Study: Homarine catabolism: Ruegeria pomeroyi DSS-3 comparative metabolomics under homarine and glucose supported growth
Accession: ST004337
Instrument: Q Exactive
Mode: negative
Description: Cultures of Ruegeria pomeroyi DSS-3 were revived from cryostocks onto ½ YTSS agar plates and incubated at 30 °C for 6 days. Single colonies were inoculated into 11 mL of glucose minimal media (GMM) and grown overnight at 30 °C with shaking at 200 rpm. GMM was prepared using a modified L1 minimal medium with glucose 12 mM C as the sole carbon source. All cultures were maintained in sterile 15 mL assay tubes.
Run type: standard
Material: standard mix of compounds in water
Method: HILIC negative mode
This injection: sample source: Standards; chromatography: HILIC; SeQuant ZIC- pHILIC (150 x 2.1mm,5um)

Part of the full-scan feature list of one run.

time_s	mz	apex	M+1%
1335	146.0544	5.4e4	-
1335	226.8211	5.2e4	-
1335	80.0105	4.7e4	-
1335	156.0405	4.5e4	-
1335	115.0501	4.4e4	-
1335	134.0461	4.2e4	-
1335	102.0184	4.1e4	-
1335	283.6295	3.2e4	-
1335	61.1154	1.3e5	-
1335	127.0137	4.1e4	-
1335	255.0999	3.6e4	-
1336	61.0166	3.1e5	-
1336	162.0300	4.7e4	-
1336	116.9583	3.8e4	-
1337	214.0805	1.3e5	-
1337	147.0553	3.4e4	-
1337	211.9115	3.2e4	-
1338	199.0619	4.3e4	-
1338	117.0447	3.6e4	-
1338	229.0841	3.0e4	-
1339	222.9146	5.9e4	-
1339	156.0558	4.3e4	-
1339	200.0574	4.3e4	-
1339	228.0697	3.6e4	-
1339	85.0031	3.6e4	-
1340	174.0665	5.9e4	-
1340	133.9840	3.8e4	-
1341	168.0406	7.4e4	-
1341	180.0771	6.1e4	-
1341	149.0540	6.0e4	-
1341	99.0075	5.7e4	-
1341	168.0771	4.6e4	-
1341	95.0602	4.6e4	-
1341	112.0504	3.6e4	-
1341	169.0511	3.2e4	-
1342	61.0165	1.9e5	-
1342	198.9542	4.3e4	-
1343	61.0042	6.3e4	-
1343	246.9297	5.9e4	-
1343	123.9124	3.4e4	-
